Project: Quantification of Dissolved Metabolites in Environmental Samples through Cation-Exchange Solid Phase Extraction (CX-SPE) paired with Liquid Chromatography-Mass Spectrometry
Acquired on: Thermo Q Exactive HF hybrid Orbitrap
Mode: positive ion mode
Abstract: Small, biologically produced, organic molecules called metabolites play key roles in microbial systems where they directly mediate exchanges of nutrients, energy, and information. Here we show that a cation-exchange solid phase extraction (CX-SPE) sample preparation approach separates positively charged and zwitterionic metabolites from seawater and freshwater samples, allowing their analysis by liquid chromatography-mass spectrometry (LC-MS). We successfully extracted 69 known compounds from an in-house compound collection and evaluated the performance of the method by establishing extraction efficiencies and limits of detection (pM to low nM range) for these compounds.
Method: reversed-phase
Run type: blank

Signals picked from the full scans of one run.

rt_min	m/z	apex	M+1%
2.63	219.171	1.3e5	-
2.63	110.522	1.3e5	-
2.63	211.133	2.8e5	14
2.63	129.091	1.3e5	-
2.63	298.042	9.5e4	-
2.63	99.014	8.6e4	-
2.64	123.117	1.2e5	-
2.65	194.118	5.2e5	11
2.65	296.222	1.3e5	-
2.65	302.175	1.1e5	-
2.65	256.154	2.6e5	17
2.65	139.112	8.3e4	-
2.66	145.134	1.4e5	-
2.66	185.042	1.2e5	-
2.66	219.113	9.4e4	-
2.67	166.086	2.3e5	-
2.67	262.111	1.4e5	-
2.67	278.212	1.2e5	-
2.69	155.107	1.4e5	-
2.72	221.092	8.3e4	-
2.74	246.149	5.1e5	16
2.75	111.081	1.8e5	-
2.75	109.065	1.4e5	-
2.75	232.154	1.3e5	-
2.75	99.014	9.2e4	-
2.77	224.128	1.3e5	-
2.77	169.142	1.2e5	-
2.77	237.094	1.2e5	-
2.78	169.086	2.3e5	10
2.79	130.123	2.0e5	-
2.80	389.258	3.7e5	15
2.80	416.286	3.5e5	-
2.80	311.077	1.1e5	-
2.80	99.014	8.3e4	-
2.80	139.039	7.9e4	-
2.80	371.228	3.1e5	-
2.80	100.510	8.7e4	-
2.81	228.105	1.6e5	-
2.81	409.184	8.0e4	-
2.82	181.086	3.5e5	11
2.82	153.037	1.1e5	-
2.83	260.151	1.6e5	-
2.83	268.154	1.2e5	-
2.83	144.048	9.5e4	-
2.84	248.072	4.2e5	13
2.84	110.522	1.4e5	-
2.84	316.053	1.1e5	-
2.85	206.115	1.1e5	-
2.85	222.507	8.3e4	-
2.85	232.928	7.8e4	-
2.85	367.259	1.0e5	-
2.85	213.924	9.5e4	-
2.86	207.113	1.0e5	-
2.86	185.130	9.6e4	-
2.86	397.216	1.2e5	-
2.87	168.565	9.8e4	-
2.87	99.014	9.4e4	-
2.88	266.175	9.8e4	-
2.88	402.234	2.1e5	19
2.88	171.102	1.3e5	-
2.89	153.091	1.9e5	-
2.89	191.081	1.3e5	-
2.89	99.014	9.6e4	-
2.89	151.112	8.5e4	-
2.90	216.096	3.1e5	15
2.90	163.075	8.8e4	-
2.91	136.076	3.9e5	10
2.91	236.128	1.8e5	-
2.91	110.522	1.4e5	-
2.91	234.149	1.0e5	-
2.91	180.990	9.4e4	-
2.92	196.133	4.1e5	-
2.92	147.055	1.7e5	-
2.92	136.039	1.4e5	-
2.92	212.128	1.1e5	-
2.92	210.113	8.9e4	-
2.93	151.075	1.5e5	-
2.93	222.149	2.3e5	15
2.94	110.522	1.4e5	-
2.95	247.085	3.4e5	-
2.95	262.050	8.8e4	-
2.95	316.064	8.0e4	-
2.95	183.989	7.9e4	-
2.95	142.070	3.1e5	-
2.95	101.097	1.8e5	-
2.95	145.122	1.5e5	-
2.96	130.562	3.2e5	-
2.96	252.198	1.5e5	-
2.96	121.557	7.6e4	-
2.96	201.089	9.4e4	-
2.96	186.044	8.4e4	-
2.97	182.118	2.4e5	-
2.97	211.144	7.7e4	-
2.98	222.508	8.8e4	-
2.99	228.102	2.6e5	16
2.99	110.522	1.4e5	-
3.01	207.102	1.2e5	-
3.02	151.091	1.6e5	-
3.02	248.165	1.1e5	-
3.02	150.055	7.7e4	-
3.02	197.097	2.0e5	-
3.02	268.154	9.7e4	-
3.02	170.081	8.2e4	-
3.03	151.091	1.7e5	-
3.04	227.184	8.8e4	-
3.04	196.091	4.9e5	-
3.05	150.085	4.4e5	-
3.06	177.055	2.5e5	-
3.06	158.063	3.2e5	-
3.06	101.060	1.2e5	-
3.06	129.055	9.3e4	-
3.06	219.141	9.0e4	-
3.07	110.522	1.3e5	-
3.08	194.081	8.2e4	-
3.08	308.222	9.1e4	-
3.09	147.055	1.4e5	-
3.10	95.086	2.2e5	-
3.10	274.144	8.4e4	-
3.10	207.159	8.4e4	-
3.13	206.118	1.2e5	-
3.13	143.107	1.2e5	-
3.13	232.154	1.1e5	-
3.13	153.000	1.8e5	-
3.13	170.118	1.4e5	-
3.14	170.027	2.2e5	-
3.14	192.066	3.1e5	13
3.14	174.055	1.2e5	-
3.16	147.044	3.3e5	10
3.16	228.102	7.7e4	-
3.16	244.100	7.7e4	-
3.16	152.036	7.6e4	-
3.17	217.126	3.1e5	12
3.18	165.055	8.0e4	-
3.18	183.988	7.7e4	-
3.19	110.522	1.2e5	-
3.19	258.116	3.5e5	-
3.20	99.014	9.0e4	-
3.21	262.111	1.3e5	-
3.21	120.056	1.2e5	-
3.21	136.076	1.1e5	-
3.23	182.118	3.1e5	13
3.23	110.522	1.2e5	-
3.24	129.128	9.0e4	-
3.24	130.123	3.3e5	-
3.26	302.175	3.4e5	24
3.27	178.086	7.7e4	-
3.28	135.081	8.8e4	-
3.28	183.989	7.8e4	-
3.28	264.123	9.2e4	-
3.29	169.142	1.3e5	-
3.29	129.052	1.5e5	-
3.30	157.047	2.3e5	-
3.30	166.123	1.8e5	-
3.32	270.113	9.6e4	-
3.33	136.103	9.9e4	-
3.33	149.060	9.3e4	-
3.35	121.089	1.5e5	-
3.36	258.116	1.7e5	-
3.36	160.073	9.7e4	-
3.36	121.029	7.6e4	-
3.39	167.027	8.2e4	-
3.39	164.071	1.2e5	-
3.40	302.076	8.0e4	-
3.41	271.152	1.7e5	-
3.41	301.137	1.1e5	-
3.41	249.170	1.0e5	-
3.42	210.538	1.2e5	-
3.43	322.051	4.0e5	20
3.44	231.051	1.1e5	-
3.44	219.543	8.3e4	-
3.44	280.191	1.9e5	16
3.44	183.048	1.3e5	-
3.47	227.070	1.7e5	-
3.48	197.081	9.0e4	-
3.48	230.118	8.9e4	-
3.50	102.533	8.8e4	-
3.51	167.070	1.0e5	-
3.51	151.075	8.4e4	-
3.52	173.071	2.1e5	-
3.53	158.063	3.3e5	-
3.53	99.014	8.3e4	-
3.53	252.159	2.2e5	-
3.54	181.050	8.9e4	-
3.54	110.522	2.0e5	-
3.54	143.107	1.2e5	-
3.55	135.044	2.6e5	-
3.55	216.095	2.5e5	-
3.55	185.023	2.0e5	-
3.55	166.086	1.1e5	-
3.55	296.243	2.5e5	-
3.55	218.524	2.0e5	28
3.55	91.028	1.6e5	-
3.55	222.508	1.2e5	-
3.55	254.070	1.1e5	-
3.55	148.052	1.0e5	-
3.55	345.127	9.4e4	-
3.55	301.425	8.8e4	-
3.55	224.165	8.7e4	-
3.56	219.104	2.6e5	27
3.56	338.025	2.5e5	21
